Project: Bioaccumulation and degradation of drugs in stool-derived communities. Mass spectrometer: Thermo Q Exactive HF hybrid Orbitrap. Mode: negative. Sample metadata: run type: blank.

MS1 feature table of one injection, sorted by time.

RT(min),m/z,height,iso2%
0.78,397.0304,6.8e4,-
0.78,347.0163,6.0e4,-
0.78,155.0119,5.5e4,-
0.78,109.0287,5.4e4,-
0.78,427.0411,5.1e4,-
0.79,183.7797,2.2e5,-
0.79,421.0912,1.3e5,-
0.79,374.0104,1.2e5,-
0.79,82.0700,1.1e5,-
0.79,267.0097,1.1e5,-
0.79,279.0846,9.7e4,-
0.79,100.0031,9.7e4,-
0.79,383.0150,8.0e4,-
0.79,207.0084,7.9e4,-
0.79,373.0108,7.8e4,-
0.79,492.0370,7.1e4,-
0.79,232.0906,6.8e4,-
0.79,222.9833,6.4e4,-
0.79,341.1401,5.8e4,-
0.79,365.0072,5.5e4,-
0.79,178.0506,4.6e4,-
0.80,184.0783,2.4e5,-
0.80,329.1403,2.2e5,-
0.80,182.3876,2.0e5,-
0.80,136.0698,1.5e5,-
0.80,346.0029,1.5e5,-
0.80,484.0868,1.4e5,-
0.80,405.1280,1.1e5,-
0.80,91.7926,1.1e5,-
0.80,279.0702,9.0e4,-
0.80,465.1012,8.8e4,-
0.80,247.0817,8.5e4,-
0.80,613.0284,8.1e4,-
0.80,235.0035,7.4e4,-
0.80,217.0127,5.6e4,-
0.80,435.0280,5.4e4,-
0.80,114.9332,4.7e4,-
0.80,187.0608,1.9e5,-
0.80,113.0076,1.9e5,-
0.80,450.0945,1.4e5,-
0.80,137.0236,9.2e4,-
0.80,313.0317,8.6e4,-
0.80,337.0125,7.0e4,-
0.80,91.7943,7.0e4,-
0.80,276.9920,6.9e4,-
0.80,98.9549,5.9e4,-
0.80,415.0214,5.8e4,-
0.80,123.0079,4.9e4,-
0.81,245.0664,1.2e5,-
0.81,72.9922,1.0e5,-
0.81,301.9816,1.0e5,-
0.81,327.0685,7.5e4,-
0.81,335.0144,7.0e4,-
0.81,83.0493,6.8e4,-
0.81,369.0190,4.9e4,-
0.82,310.9522,2.2e5,-
0.82,174.0483,1.9e5,-
0.82,241.0408,1.8e5,-
0.82,351.1237,1.4e5,-
0.82,227.9730,1.3e5,-
0.82,325.0730,1.1e5,-
0.82,567.1496,9.8e4,-
0.82,267.0439,6.8e4,-
0.82,322.0809,6.3e4,-
0.82,673.1685,6.3e4,-
0.82,229.0096,6.2e4,-
0.82,413.0254,6.1e4,-
0.82,328.0055,6.1e4,-
0.82,291.1022,4.7e4,-
0.82,271.0963,1.6e5,-
0.82,327.0174,1.2e5,-
0.82,265.1479,8.8e4,-
0.82,313.0118,8.5e4,-
0.82,173.0025,8.0e4,-
0.82,122.0239,7.4e4,-
0.82,190.8787,5.9e4,-
0.83,171.0465,2.2e5,-
0.83,335.9741,1.9e5,-
0.83,217.0522,1.7e5,-
0.83,312.0105,1.3e5,-
0.83,134.0133,1.0e5,-
0.83,419.0330,7.9e4,-
0.83,289.1071,7.2e4,-
0.83,429.0649,7.0e4,-
0.83,209.0783,6.9e4,-
0.83,203.0922,5.9e4,-
0.83,132.0128,3.9e4,-
0.83,405.0173,3.9e4,-
0.83,124.0477,3.0e4,-
0.84,318.9839,2.0e5,-
0.84,189.0571,1.7e5,-
0.84,524.9259,1.0e5,-
0.84,222.9995,7.9e4,-
0.84,385.0310,5.4e4,-
0.84,207.0693,4.1e4,-
0.84,141.0299,3.5e4,-
0.84,433.0315,2.9e4,-
0.84,141.8674,5.7e4,-
0.84,92.0245,5.0e4,-
0.84,319.0213,4.9e4,-
